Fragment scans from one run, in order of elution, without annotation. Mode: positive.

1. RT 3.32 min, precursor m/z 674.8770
130.0630 28
133.0876 41
150.9874 32
229.0847 33
232.1357 41
251.1914 34
340.1602 30
340.9362 30
368.7787 30
394.0195 32
437.2342 35
443.9223 28
538.4561 29
551.0123 30
583.7916 28
622.0311 34
634.6367 32
657.2806 43
666.3758 34
666.3968 47
666.8806 100
674.8771 31

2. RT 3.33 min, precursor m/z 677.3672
89.0593 13
133.0858 8
147.0746 6
328.8961 6
337.1105 8
384.1954 7
422.0731 7
491.0248 6
544.9158 6
579.1621 6
602.0225 8
631.7289 5
666.3741 12
666.4213 6
666.8843 9
667.3884 6
674.3069 7
674.3633 19
674.8584 17
674.9224 9
675.3010 6
677.3657 100

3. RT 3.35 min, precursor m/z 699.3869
138.0573 8
177.1121 16
185.1331 7
228.9052 6
276.0500 7
327.8039 7
346.0283 6
373.4331 9
376.2330 7
403.1774 7
429.1677 6
484.5667 6
608.9211 8
613.3606 11
644.0121 19
666.0775 6
678.7273 7
688.8873 10
696.6929 6
696.8945 13
697.3795 6
699.3858 100

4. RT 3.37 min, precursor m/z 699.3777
126.0905 11
127.8695 10
131.0508 9
133.0760 10
133.0925 9
137.0587 9
207.0549 12
339.0272 11
437.2439 10
464.9945 9
508.1394 9
586.5626 9
591.3372 10
644.0101 14
684.9778 11
688.3938 9
688.8911 17
689.8927 11
696.3776 25
696.8827 24
697.3704 25
699.3787 100

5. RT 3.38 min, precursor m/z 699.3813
89.0591 15
133.0861 22
147.0429 9
155.0671 12
204.1070 9
254.1572 9
275.9670 9
415.7439 11
416.2220 12
460.4025 9
463.2754 10
527.2239 9
591.1879 9
644.0153 25
667.3246 10
676.2324 11
688.3228 9
688.3892 16
696.0659 10
696.8726 13
697.3936 24
699.3814 100

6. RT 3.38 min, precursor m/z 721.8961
179.1169 33
204.0893 27
207.0278 41
243.1207 34
244.0615 24
305.1602 31
359.1452 25
367.1524 25
419.4661 24
437.2340 28
450.1351 25
477.8569 25
588.9750 29
622.0281 46
628.9757 25
710.4103 32
710.8987 30
718.3857 41
718.8853 32
719.4044 27
719.4642 28
721.8941 100

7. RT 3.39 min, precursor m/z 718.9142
90.0642 44
99.0401 44
131.0692 50
177.1139 71
307.0973 56
313.1583 47
317.9677 44
331.9804 51
338.1973 44
346.2154 43
419.2144 43
497.1791 46
569.3370 63
580.7039 44
609.1534 47
622.0195 100
638.5817 84
662.6025 49
700.4053 46
710.3683 57
711.4267 51
711.8472 46

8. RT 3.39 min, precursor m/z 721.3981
177.1139 7
299.1443 6
318.1620 5
337.1087 4
349.2004 6
360.9186 5
365.0092 4
399.8928 4
412.0173 8
617.9216 5
622.0393 18
624.0386 6
641.0132 7
686.1107 5
708.9502 5
710.3937 15
711.4017 9
718.3767 26
718.8261 5
718.8865 16
719.4049 9
721.3895 100

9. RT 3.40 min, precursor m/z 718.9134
162.0498 46
200.0358 38
257.0491 38
272.1679 40
359.9116 36
364.8845 44
384.3874 37
420.8902 41
433.0292 37
444.0721 38
464.1579 36
491.1152 51
566.8467 35
587.5576 36
622.0362 100
623.0015 38
624.0343 38
668.3218 36
708.4523 40
710.3793 42
710.4085 46
710.9279 37

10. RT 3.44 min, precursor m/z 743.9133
133.0854 57
213.1188 16
215.0860 16
239.1483 24
267.9983 16
371.9682 14
402.9159 21
417.4996 20
421.0896 16
437.2442 14
540.0253 15
558.3301 14
570.3058 19
572.9319 13
593.5146 14
622.0183 17
688.5613 16
732.4227 19
732.9153 14
740.8934 37
741.3809 20
743.9044 100

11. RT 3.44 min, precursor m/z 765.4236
87.0425 10
89.0600 19
133.0857 25
279.1439 8
337.2113 9
392.4288 10
416.5096 10
437.2280 10
476.1908 9
526.2971 8
577.2481 8
580.2342 9
622.0267 17
697.0305 8
722.9761 12
734.2509 13
758.4964 8
762.4147 18
762.9202 30
763.0718 8
763.4408 30
765.4222 100

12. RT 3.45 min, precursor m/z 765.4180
89.0600 8
141.0756 8
219.0941 7
376.9124 7
401.2684 8
437.2405 9
451.1748 8
464.2045 11
547.2928 8
550.4907 8
622.0380 11
651.0704 10
746.4055 8
754.4294 11
754.9340 10
762.4173 21
762.9178 30
762.9581 28
763.4188 15
763.4477 16
763.8913 8
765.4195 100

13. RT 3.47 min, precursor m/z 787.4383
134.0859 11
136.9244 9
151.0113 9
167.0332 12
168.0349 17
204.0871 9
305.1511 10
342.1041 9
358.8744 10
482.9609 10
564.1941 11
622.0222 17
624.8871 10
704.5468 9
759.5856 10
776.4221 10
784.4332 22
784.9201 13
784.9578 15
785.4573 27
785.9305 16
787.4342 100

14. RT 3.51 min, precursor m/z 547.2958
89.0581 21
98.9387 13
133.0854 25
136.0473 14
142.1225 17
176.1053 19
228.1325 15
264.1539 13
289.1813 21
305.1534 13
306.1634 13
336.1702 13
399.0757 13
423.7129 13
424.7390 14
525.2941 13
531.2987 14
539.9657 27
545.2557 18
545.2928 44
545.6199 39
547.2940 100

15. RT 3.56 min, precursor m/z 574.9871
89.0569 42
114.0253 45
120.0436 38
120.0805 40
133.0851 100
177.0916 44
181.1042 41
205.0906 45
246.8656 46
331.2217 46
357.8783 58
359.8207 40
388.9164 46
447.8654 45
452.2577 42
483.5892 42
525.2843 45
530.0790 54
554.2059 45
558.2655 45
569.6290 42
572.0263 60

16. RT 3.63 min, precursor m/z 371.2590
110.0959 66
121.1076 83
136.9772 60
138.9892 64
183.9474 55
212.9111 83
223.0574 62
229.9272 83
243.9402 57
247.9316 100
249.9372 70
251.9594 57
276.1276 60
277.1387 75
285.9457 85
297.9889 62
320.7804 72
338.9971 87
339.6918 74
353.2526 94
357.4312 57
358.0158 60

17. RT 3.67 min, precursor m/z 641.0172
125.0819 20
133.0874 26
150.9413 20
156.0739 17
177.1109 20
206.9439 19
244.1057 29
310.1244 21
368.1400 19
391.1977 20
432.8836 20
462.2063 21
495.1103 17
526.6358 22
532.6074 17
587.2444 22
602.0203 100
614.3324 21
626.1537 19
629.7747 17
632.1550 17
639.2859 36

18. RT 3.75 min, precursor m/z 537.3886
84.0813 8
87.0428 7
129.1391 9
203.1028 11
237.1440 8
254.2739 10
287.0689 8
294.1979 8
321.2556 7
337.2625 7
346.9931 9
382.2118 8
382.8095 10
439.0385 11
479.0168 20
494.8788 9
501.3853 10
521.9885 8
525.7322 9
526.5445 8
535.3034 9
537.3954 100

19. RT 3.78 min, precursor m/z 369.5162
225.1309 17
229.9216 15
247.9268 14
303.1969 14
307.9963 13
319.9922 13
327.9996 28
328.9902 13
330.0023 14
338.0054 24
338.7314 13
339.0013 49
339.2199 17
348.0148 34
348.6599 14
348.7340 17
349.0053 100
358.0053 20
359.0111 16
360.0013 22
367.1687 17
367.2122 18

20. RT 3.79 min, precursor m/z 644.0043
145.9997 3
263.1331 3
290.9235 3
333.9530 3
350.2953 3
400.9168 3
455.9922 3
473.0499 3
482.0978 4
543.2000 3
548.4976 3
562.2557 4
566.9824 3
582.0109 7
588.4127 3
602.0197 11
623.6648 3
641.0061 19
641.2433 5
641.4977 6
642.2850 3
644.0128 100

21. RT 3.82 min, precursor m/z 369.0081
118.0619 69
175.1306 51
199.1497 48
206.8630 48
207.9622 62
215.0934 52
229.9188 100
247.0393 49
247.9334 64
285.9518 75
297.0717 56
308.2921 56
309.2025 54
317.1555 54
319.0024 49
320.1550 54
334.8143 48
335.1127 90
336.1332 66
344.9561 52
348.2725 66
349.0097 49

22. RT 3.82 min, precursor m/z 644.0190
120.0797 6
145.0456 5
170.9986 5
209.0151 6
272.0905 4
331.0027 6
334.8305 5
343.8195 5
346.9598 5
351.9631 6
389.0984 5
408.8604 4
411.1662 5
429.2125 5
467.2300 4
472.7869 6
602.0217 17
603.0246 5
641.0157 19
641.4848 5
642.0026 5
644.0096 100

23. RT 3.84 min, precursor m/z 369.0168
105.0490 50
127.0889 70
141.0362 46
145.0213 57
157.1534 52
161.0505 57
161.1316 46
170.0944 46
186.0924 61
227.0774 46
242.9377 48
271.9380 55
276.0208 46
288.9807 46
295.9896 62
297.9781 100
303.1836 61
328.0021 54
331.0271 55
334.7806 71
337.7314 50
349.0022 59

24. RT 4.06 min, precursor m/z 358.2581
83.0864 9
95.0875 13
135.1162 9
145.0491 9
155.1424 21
163.0720 16
217.0722 9
245.9806 9
260.9650 11
306.9177 9
310.2284 11
314.8795 9
332.0981 13
339.2506 12
341.2249 8
346.1580 14
349.0051 12
350.8412 8
356.0209 9
356.1532 9
356.2611 17
358.2634 100

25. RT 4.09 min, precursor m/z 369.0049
95.0154 48
120.9713 50
121.1015 72
159.1161 48
218.9520 56
229.9258 100
232.0530 48
239.1530 70
247.9326 56
263.1603 50
267.9402 56
276.9827 60
296.9359 56
311.9499 50
329.1504 84
349.0272 66
349.9992 52
351.9806 100
352.0498 50
353.0857 50
360.0082 58
365.0163 54

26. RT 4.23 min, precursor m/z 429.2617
86.0977 2
123.1671 2
126.0904 2
149.0940 2
239.1647 3
290.1095 2
324.1383 2
335.2401 3
347.0063 2
353.2484 2
368.1070 2
371.2542 5
372.2607 4
398.0482 2
408.7462 2
417.2358 2
417.7361 2
426.2622 2
426.7549 5
427.2022 2
427.2488 2
429.2598 100

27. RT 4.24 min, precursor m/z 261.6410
167.0748 10
176.9840 7
177.1237 8
180.9472 6
197.9826 7
198.1448 5
203.0542 5
204.1121 7
209.1218 8
217.0732 5
219.0150 5
221.0980 7
223.1193 20
232.1246 17
233.0797 5
235.0080 4
236.0165 8
236.9616 5
241.1266 100
245.9632 6
250.1321 65
259.1232 9

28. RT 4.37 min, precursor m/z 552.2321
161.1353 9
192.0952 8
205.0292 8
251.0553 9
251.0993 8
331.1568 12
385.0760 11
395.2285 22
411.2292 9
413.2314 33
414.2413 40
431.2412 35
432.2510 11
454.3091 11
471.1411 11
493.1930 12
501.1656 9
508.5327 10
511.2011 26
529.2161 100
530.2228 30
531.2114 9

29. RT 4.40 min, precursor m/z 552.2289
245.0827 4
251.0981 9
332.9775 4
357.2772 5
382.4374 5
395.2268 10
396.2282 7
413.2414 15
414.1983 4
431.2353 6
448.9814 5
468.8238 5
484.2762 5
493.1908 14
494.1968 11
511.2000 23
512.2137 6
529.1431 5
529.2130 100
530.2168 40
531.2139 12
547.2518 5

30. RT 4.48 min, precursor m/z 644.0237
120.0468 58
267.9563 45
274.0794 36
285.1278 36
290.0055 36
359.1886 38
362.0162 49
371.1239 55
385.0012 42
402.8758 41
413.3088 42
423.8120 65
441.2086 41
448.0125 39
531.2195 42
572.4969 52
582.0138 64
583.4985 42
593.1448 41
597.3027 42
598.9943 43
641.0107 100

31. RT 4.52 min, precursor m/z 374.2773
107.0839 4
119.0878 5
133.1005 3
145.1004 6
147.1164 4
159.1180 5
161.1330 3
185.1307 5
187.1483 5
199.1474 4
213.1637 6
227.1819 4
231.1746 3
239.1794 8
245.1519 7
247.1687 8
254.1989 4
319.2417 4
337.2533 8
355.2633 100
356.2654 26
374.2777 20

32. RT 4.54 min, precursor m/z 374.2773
145.1009 6
159.1164 6
185.1318 5
199.1481 6
213.1631 6
227.1792 4
239.1795 9
245.1536 8
247.1689 3
254.2030 6
273.1861 4
319.2426 3
337.2526 6
355.2634 100
356.2667 29
357.2700 3
374.2776 10

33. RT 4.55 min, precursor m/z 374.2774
145.1008 5
159.1163 6
185.1327 4
199.1477 5
213.1646 6
227.1790 4
239.1798 9
245.1534 6
254.2028 6
273.1848 4
337.2531 6
355.2633 100
356.2672 28
357.2698 3
374.2769 9

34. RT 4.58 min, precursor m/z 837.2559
177.0618 12
355.2732 23
356.2645 12
357.7913 11
365.1206 13
373.2788 17
426.3254 10
427.3309 11
431.2785 100
432.2807 13
487.1955 14
487.6870 10
493.0992 9
504.4682 12
522.0985 10
535.5087 10
657.6927 10
735.7228 14
748.7410 9
775.2541 9
801.6569 11
837.2502 52

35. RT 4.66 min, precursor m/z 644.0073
120.0810 4
148.0422 4
177.1118 5
201.0300 3
276.9011 4
323.9749 4
325.1169 4
352.9460 4
363.8009 4
394.9648 4
449.9838 5
496.1948 4
509.1898 4
545.2118 5
546.9545 4
548.2400 5
595.0095 4
602.0251 8
606.7217 4
634.9197 4
640.9968 22
644.0107 100

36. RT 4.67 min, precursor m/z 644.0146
152.9472 3
249.1430 4
329.1595 3
353.0694 3
391.0612 4
397.6960 3
429.2335 4
431.3028 3
443.0750 3
451.2194 3
459.8948 4
509.3034 3
545.2066 4
593.2491 4
603.2578 4
622.0307 3
635.1819 4
641.0035 11
641.3444 4
641.5202 7
642.4968 4
644.0125 100

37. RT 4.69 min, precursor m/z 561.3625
138.0875 8
141.0187 10
149.1327 11
177.0103 9
180.9274 8
198.9954 9
201.1605 8
274.2024 11
277.1296 16
295.6943 9
311.0897 9
340.2532 8
380.4031 11
413.9118 8
424.1282 11
446.9597 9
481.2824 8
484.1865 8
486.4780 9
541.4009 12
542.3890 11
561.3608 100

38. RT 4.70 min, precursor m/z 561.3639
109.0974 8
121.1032 15
135.0910 11
147.1223 8
157.0977 10
159.9167 8
173.0113 13
179.1789 11
181.1930 10
195.0295 12
211.0348 9
213.9659 11
227.0362 9
264.0339 11
273.1215 9
299.1520 9
367.3325 15
467.2364 12
490.2961 9
525.2456 9
538.9871 9
561.3640 100

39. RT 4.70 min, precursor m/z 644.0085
183.0027 9
226.8678 8
228.9984 9
237.1118 8
266.0288 7
267.9210 8
284.1568 7
312.8062 7
328.0114 8
335.1593 7
342.0791 8
355.1792 7
506.2559 8
510.0559 8
535.6652 7
556.0151 7
562.0107 8
592.0276 8
602.0229 13
641.0024 13
641.4916 8
644.0100 100

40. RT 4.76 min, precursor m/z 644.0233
159.0018 39
185.0717 52
215.1016 49
278.1296 54
281.0190 41
293.1146 48
298.8633 41
363.0324 41
369.1774 43
412.9596 43
442.2239 38
444.7751 44
472.0602 56
479.2285 41
488.2266 43
532.7833 43
560.0748 39
602.0261 49
631.1299 57
640.3149 39
641.0058 100
641.5247 72

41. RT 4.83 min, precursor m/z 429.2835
95.0847 8
107.0820 7
117.9983 7
121.0816 7
131.0019 7
133.1039 7
176.1460 8
213.1198 8
253.1994 7
261.1235 7
266.1466 9
309.2013 9
331.2143 9
333.1581 7
347.9264 9
383.0349 8
383.0706 9
409.4590 8
413.3138 21
417.1182 11
421.7351 7
429.2834 100

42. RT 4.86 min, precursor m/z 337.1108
99.9850 45
101.0952 61
137.0986 55
146.0755 55
153.1308 71
185.1383 42
191.9587 47
207.0158 74
209.0066 66
216.8927 95
246.0574 87
250.9480 100
252.9217 61
272.8857 61
288.9571 66
293.1715 50
293.2596 63
296.1640 53
308.2209 61
310.0898 71
334.1307 42
335.2179 53

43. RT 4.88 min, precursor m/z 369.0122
98.9753 40
109.0999 35
125.9853 41
131.0834 41
135.1146 32
148.1229 32
151.0671 33
187.9372 32
195.9147 37
221.0316 32
239.2056 41
247.9336 100
263.0461 44
268.8828 33
303.9374 32
313.9478 35
324.9742 49
331.9461 42
341.1108 33
347.0888 35
348.0105 41
348.9991 62

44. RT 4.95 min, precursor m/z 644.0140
85.0444 5
133.0823 6
135.0011 7
166.0946 7
185.1055 5
223.1285 6
232.9307 7
246.9657 8
272.8843 6
378.1007 6
385.0790 9
445.1578 6
453.2449 5
498.1364 7
508.2392 6
578.1860 6
604.2948 5
609.2167 7
620.0364 5
640.9978 6
641.3624 8
644.0153 100

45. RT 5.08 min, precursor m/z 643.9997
154.0009 4
181.1238 5
197.1682 4
213.0283 5
247.0307 4
285.9596 6
293.1714 4
310.0190 5
399.1528 4
472.2021 4
535.0636 4
538.5887 5
544.2605 4
545.4698 4
549.0387 4
550.9980 4
560.6932 3
567.0189 5
602.0369 12
639.9509 6
640.9999 7
644.0092 100

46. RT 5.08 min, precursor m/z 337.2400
113.0027 38
137.0557 33
159.0900 35
176.9293 31
236.9734 36
260.0229 31
274.9665 32
286.1206 33
310.9155 31
322.1711 24
330.9714 24
335.1673 21
335.2513 56
337.2353 100

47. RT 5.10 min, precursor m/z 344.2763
79.0521 4
85.0276 40
86.0316 3
126.9912 4
144.0988 3
163.0765 6
168.0518 2
183.1818 4
184.0741 3
199.0979 3
246.2311 3
263.0563 3
274.1394 4
283.1864 3
285.2115 10
300.9047 2
303.9132 4
310.2595 2
320.0895 3
326.2671 3
342.2668 4
344.2794 100

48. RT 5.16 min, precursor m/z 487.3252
109.0751 8
163.0795 9
179.0108 9
180.1052 11
195.0352 8
215.9141 8
238.0946 10
259.0813 9
270.9680 9
304.7957 9
335.0590 10
349.9902 9
389.0459 9
394.0274 10
411.9099 8
418.9562 8
423.2052 9
427.1205 11
429.1958 8
439.8441 9
467.0603 10
487.3258 100

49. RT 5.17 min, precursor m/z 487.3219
123.0415 11
151.1127 10
236.2336 10
250.9316 8
275.2018 13
284.1129 8
315.9938 10
322.1467 8
337.1028 8
369.0695 9
407.1678 10
413.2304 8
421.7081 12
429.2007 8
431.2527 10
445.2464 11
447.2145 15
449.2614 9
452.1125 11
464.0186 9
468.2736 10
487.3226 100

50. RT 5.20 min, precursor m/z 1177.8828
247.1738 4
357.2801 100
358.2169 3
358.2803 12
359.2810 3
375.2905 8
785.5880 15
786.5886 8
787.5939 4

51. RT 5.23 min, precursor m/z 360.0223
85.0237 9
119.0849 8
121.1030 9
131.0889 8
163.0753 8
163.1469 9
170.1241 8
192.8915 12
196.1407 11
216.1904 10
221.1500 9
225.0269 8
236.1403 8
268.1594 8
307.0042 13
318.9937 12
320.1495 10
326.1446 8
340.2310 14
357.2487 10
357.2810 17
358.2826 100

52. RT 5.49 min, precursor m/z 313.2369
110.1061 6
121.0792 5
123.1161 12
130.0491 7
149.0588 71
171.0292 5
176.1066 7
186.9234 6
195.1006 5
201.0806 6
202.0542 5
238.1267 5
271.9184 5
275.0330 7
277.2156 5
285.9290 5
295.2111 6
302.9457 6
305.1136 5
311.0695 6
311.2795 6
313.2346 100

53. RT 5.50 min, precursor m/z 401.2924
115.9610 82
133.0593 55
133.9682 47
151.9817 49
191.0950 55
229.9373 43
261.0127 46
268.2256 50
269.2367 46
274.9334 68
283.1810 46
291.0369 42
307.9973 43
352.8998 42
368.9923 83
376.9827 51
383.2540 78
383.2919 100
383.3350 45
384.2943 45
399.2249 39
399.3160 50

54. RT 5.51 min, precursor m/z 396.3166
80.9470 60
85.0316 100
97.0623 51
133.9720 69
141.0704 53
154.9615 51
157.0308 58
167.0241 76
189.1619 62
197.1277 60
211.0241 58
212.9909 53
239.1478 53
246.9998 53
264.2668 64
306.2007 51
309.9517 56
325.9645 71
328.9319 58
336.9521 69
347.1684 67
377.3207 67

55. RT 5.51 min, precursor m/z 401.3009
127.0327 29
133.0598 100
134.0611 20
140.1062 22
173.1322 27
176.8897 20
181.1264 20
221.1552 20
226.9350 25
234.9088 23
268.2299 85
331.9389 25
332.9542 20
338.1664 25
339.2141 23
354.3074 20
358.0021 29
375.9708 22
376.9986 66
378.9607 29
379.0228 36
384.3225 50

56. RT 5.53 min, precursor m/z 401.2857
85.0305 5
109.0995 5
116.0231 5
127.0434 7
133.0612 26
133.9701 8
249.0895 5
270.9247 5
279.2073 6
326.1023 6
337.9690 5
341.2077 5
344.0338 6
353.9630 5
357.2252 6
369.8791 6
377.0010 9
377.9991 9
384.2954 6
386.9996 12
399.3021 7
401.2887 100

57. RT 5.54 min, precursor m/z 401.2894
88.0404 4
115.9595 4
133.0608 19
133.9736 6
151.9810 6
239.2496 4
254.0279 4
287.9337 4
299.1497 5
311.9571 4
331.2295 5
358.0076 5
366.9985 7
374.9177 4
377.0061 4
378.0038 8
379.0081 7
381.0119 4
382.0380 5
394.9799 4
399.3094 5
401.2874 100

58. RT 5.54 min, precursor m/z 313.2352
111.0771 4
136.0728 4
137.1309 5
149.0584 26
151.0738 4
159.0324 6
159.8980 6
165.0105 5
169.0295 5
175.1331 7
175.9216 5
178.0098 4
178.0764 6
180.9746 5
189.1127 4
209.1361 5
236.2335 4
244.0712 5
272.1447 6
289.9466 6
299.0653 5
313.2330 100

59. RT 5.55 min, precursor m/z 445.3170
85.0298 4
160.9879 4
162.8650 4
179.1244 4
180.0985 6
225.1312 4
249.1027 4
252.2695 4
332.8984 6
380.3168 5
382.0168 4
385.8675 4
399.7667 5
401.2363 4
402.0716 4
411.3251 5
421.4214 4
425.7572 6
442.2072 4
443.2654 7
443.3440 6
445.3122 100

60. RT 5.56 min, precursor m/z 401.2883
130.8738 8
133.0633 6
133.9436 6
171.0480 9
180.1452 6
211.2116 9
213.9935 10
240.2363 7
248.0967 6
295.9836 8
312.0095 7
335.9702 7
341.1261 8
345.9977 8
356.9911 12
367.0011 11
369.0152 14
377.0126 8
377.9967 11
382.0159 7
397.9631 6
401.2884 100

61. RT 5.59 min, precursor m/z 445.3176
170.0290 51
181.0004 65
196.1006 47
200.9858 61
285.0727 57
293.2848 98
307.8990 53
324.9355 49
345.2886 100
349.0151 53
359.1540 49
373.9798 55
375.8083 86
384.9715 69
386.1664 61
395.0190 53
410.3274 49
419.1754 51
426.1527 53
428.3385 94
437.1838 80
443.3420 78

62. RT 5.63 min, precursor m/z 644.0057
154.9368 7
196.1081 9
234.8978 6
259.1106 8
269.0586 7
279.2109 7
280.1007 6
313.9434 8
331.1487 7
333.6527 7
424.0435 10
489.6723 7
517.0214 7
539.2789 7
557.2707 12
577.5930 9
581.9579 6
585.0648 10
588.8530 8
614.5426 7
641.0237 11
644.0079 100

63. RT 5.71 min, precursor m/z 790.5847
168.0368 50
169.0420 46
175.1377 58
204.0862 54
254.0077 62
256.0564 46
258.0009 50
273.1617 50
350.2544 46
367.0162 54
398.9434 46
434.3396 50
476.9686 52
489.7899 69
544.3881 54
563.3682 50
644.3148 52
660.2628 54
698.8542 50
729.9368 63
769.0823 54
790.5870 100

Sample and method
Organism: Homo sapiens
Acquired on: impact
Sample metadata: method: C18 reverse phase, ESI positive, Maxis Impact HD; time: day 24; extract: ethanol-water (9:1); material: feces; clinical group: healthy
Title: Malawi Legume Study
Tags: Stool, metabolomics
Accession: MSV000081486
